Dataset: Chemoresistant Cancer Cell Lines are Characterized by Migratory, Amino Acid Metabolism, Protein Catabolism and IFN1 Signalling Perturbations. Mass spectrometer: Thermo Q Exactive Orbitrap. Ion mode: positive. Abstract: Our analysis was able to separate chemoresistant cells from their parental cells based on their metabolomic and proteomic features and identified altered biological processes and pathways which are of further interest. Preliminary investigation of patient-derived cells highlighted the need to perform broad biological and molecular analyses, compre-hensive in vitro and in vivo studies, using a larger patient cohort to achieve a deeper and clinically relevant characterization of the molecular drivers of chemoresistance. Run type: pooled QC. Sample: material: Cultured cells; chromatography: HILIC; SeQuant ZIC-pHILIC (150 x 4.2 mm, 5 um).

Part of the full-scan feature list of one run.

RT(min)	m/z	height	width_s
27.51	114.0915	1.2e6	42
27.51	905.6777	8.6e5	15
27.52	476.3291	1.7e6	24
27.52	464.3349	1.1e6	22
27.52	227.1452	9.5e5	15
27.52	361.2438	8.9e5	34
27.54	679.6314	1.5e6	5
27.55	372.2409	8.2e5	5
27.57	340.3272	1.0e6	29
27.57	227.2122	9.9e5	13
27.58	682.5200	4.1e6	34
27.58	724.5687	3.5e6	26
27.60	462.3511	2.7e6	36
27.60	351.7517	1.9e6	21
27.60	435.3331	9.1e5	11
27.63	342.2652	1.1e6	18
27.63	331.2020	1.1e6	37
27.63	122.0966	9.5e5	19
27.64	453.4101	2.9e6	10
27.66	331.7553	1.0e6	31
27.67	227.1990	1.5e6	16
27.67	260.1857	8.3e5	45
27.69	453.2389	1.2e6	10
27.69	227.1382	1.1e6	9
27.70	679.5562	1.8e6	9
27.70	462.8518	1.2e6	36
27.70	340.2041	8.6e5	24
27.76	351.2502	3.9e6	40
27.76	276.7277	2.2e6	22
27.81	113.0710	1.2e6	40
27.81	277.2295	1.1e6	46
27.81	370.7162	8.0e5	8
27.82	340.3152	7.9e5	15
27.92	145.0062	9.6e5	11
27.93	502.7112	1.9e6	39
27.95	373.2333	2.4e6	39
27.95	504.7092	1.7e6	37
27.95	144.9665	1.0e6	10
27.96	144.9726	1.0e6	7
27.96	506.7083	8.6e5	40
28.04	145.0007	1.5e6	8
28.05	171.1130	1.9e6	45
28.09	144.9623	3.3e6	10
28.10	500.7133	1.1e6	28
28.18	95.0604	1.0e6	41
28.22	414.7810	1.1e6	44
28.24	215.0354	3.1e6	32
28.24	233.9391	1.0e6	11
28.25	112.0870	2.6e6	52
28.27	217.0334	1.2e6	47
28.28	333.1250	9.6e5	11
28.31	144.9661	3.2e6	15
28.31	145.0060	3.0e6	5
28.31	153.8594	8.4e5	19
28.33	305.9660	8.2e5	26
28.33	106.0864	8.0e5	51
28.34	156.0767	9.0e5	41
28.38	146.9637	1.4e6	13
28.39	145.0020	5.4e6	16
28.42	701.4930	2.4e6	27
28.45	303.9678	1.2e6	34
28.47	145.0480	8.6e5	16
28.48	145.8694	1.1e6	7
28.50	146.9737	1.8e6	5
28.53	233.9240	1.1e6	7
28.54	391.2837	7.9e5	11
28.56	419.0564	1.9e6	52
28.57	289.0970	3.0e6	74
28.57	210.8988	1.7e6	32
28.57	515.2657	1.3e6	50
28.57	288.2532	9.3e5	7
28.59	144.9347	3.5e6	23
28.59	146.9317	1.6e6	13
28.60	291.0954	1.5e6	38
28.62	120.9823	8.6e5	7
28.63	145.0077	4.4e6	4
28.66	498.4015	1.2e6	25
28.71	228.9110	1.3e6	31
28.71	422.7439	9.5e5	16
28.73	153.8593	1.0e6	23
28.74	144.9335	3.5e6	24
28.74	147.0031	3.5e6	7
28.74	146.9602	3.5e6	20
28.74	317.8435	1.0e6	7
28.76	242.8805	5.1e6	133
28.76	224.9144	4.8e6	43
28.76	333.8111	3.1e6	115
28.76	246.8764	2.4e6	30
28.76	146.9351	1.9e6	66
28.76	424.7416	1.1e6	17
28.76	233.8760	1.0e6	7
28.77	145.0258	4.0e6	40
28.77	421.0548	1.7e6	58
28.77	270.9024	1.3e6	47
28.77	144.9154	9.3e5	5
28.80	146.9962	4.7e6	39
28.80	146.9679	3.5e6	7
28.82	144.9665	3.8e6	12
28.82	214.0906	1.1e6	13
28.85	106.9570	1.0e6	69
28.85	337.8079	8.8e5	7
28.86	145.8684	1.4e6	16
28.88	105.9486	9.6e5	9
28.89	144.9596	4.4e6	5
28.91	324.8657	1.1e6	5
28.94	147.0288	2.2e6	38
28.94	146.9320	2.1e6	18
28.94	120.9822	8.4e5	6
28.95	145.0289	4.8e6	60
28.95	144.9360	4.4e6	34
28.95	226.9128	4.1e6	51
28.95	131.9616	2.4e6	58
28.95	315.8454	1.8e6	31
28.95	212.8971	1.6e6	78
28.95	133.9596	1.3e6	69
28.95	326.8634	1.1e6	9
28.97	145.0050	4.8e6	5
28.97	268.9044	1.9e6	15
28.97	322.8276	1.3e6	12
29.02	313.8470	1.3e6	58
29.03	332.1220	3.3e6	89
29.05	146.9993	3.9e6	15
29.05	276.1956	1.0e6	12
29.08	476.3294	2.1e6	41
29.11	144.1028	1.1e6	14
29.14	145.0082	2.8e6	12
29.14	129.9582	1.2e6	28
29.14	187.9991	9.4e5	21
29.14	214.0907	9.2e5	12
29.15	147.0262	2.3e6	77
29.17	144.9387	4.1e6	5
29.20	144.9567	2.8e6	14
29.20	145.8695	1.2e6	15
29.21	144.9629	5.2e6	5
29.21	414.7804	9.4e5	14
29.23	146.9593	2.5e6	13
29.23	420.7463	1.0e6	23
29.24	92.0585	9.0e5	54
29.26	146.9322	1.7e6	57
29.27	702.4966	9.6e5	10
29.29	335.8091	2.0e6	75
29.29	291.0955	1.1e6	24
29.29	144.1054	8.1e5	5
29.30	153.8593	9.7e5	13
29.35	498.4020	1.1e6	8
29.37	144.9755	5.4e6	6
29.37	331.8133	2.2e6	100
29.38	144.9665	5.3e6	32
29.41	257.1497	8.7e5	17
29.41	147.9888	8.0e5	6
29.43	146.9996	3.5e6	14
29.44	400.2439	8.4e5	17
29.46	702.4963	9.2e5	9
29.47	145.0046	5.1e6	9
29.47	270.9024	8.2e5	11
29.49	147.0035	2.3e6	10
29.49	214.0906	1.3e6	10
29.49	146.9357	1.3e6	15
29.49	498.4011	9.4e5	27
29.53	146.9643	2.0e6	16
29.53	235.9222	2.0e6	9
29.53	233.9242	1.5e6	12
29.53	233.9393	1.4e6	13
29.56	144.9623	4.7e6	9
29.56	146.9583	2.1e6	18
29.56	233.9539	9.3e5	9
29.58	424.7420	1.5e6	52
29.59	144.1033	1.3e6	21
29.61	133.9597	1.1e6	8
29.62	146.9997	3.0e6	16
29.65	105.9574	8.8e5	12
29.68	422.7442	1.7e6	63
29.75	145.0069	2.5e6	16
29.75	129.9580	9.8e5	35
29.75	240.7941	8.3e5	23
29.76	233.9393	1.3e6	18
29.79	146.9922	4.2e6	80
29.81	145.0264	3.1e6	23
29.81	144.9565	1.9e6	8
29.82	145.0307	2.6e6	6
29.82	147.0037	1.7e6	16
29.84	145.0110	1.3e6	12
29.84	511.6775	9.0e5	18
29.87	144.9666	2.7e6	10
29.90	383.2178	9.2e5	16
29.93	145.0300	2.5e6	25
29.94	145.0046	3.8e6	11
29.94	147.0252	1.2e6	28
29.99	498.4014	7.9e5	9
30.00	391.2841	9.2e5	44
30.02	235.9378	1.1e6	5
30.05	144.9350	2.5e6	29
30.06	144.9533	8.7e5	6
30.08	145.0011	5.0e6	12
30.08	146.9563	2.2e6	5
30.11	146.9338	1.2e6	32
30.14	147.0037	1.7e6	11
30.14	341.7643	9.2e5	5
30.17	144.9665	3.6e6	9
30.19	144.1032	9.7e5	34
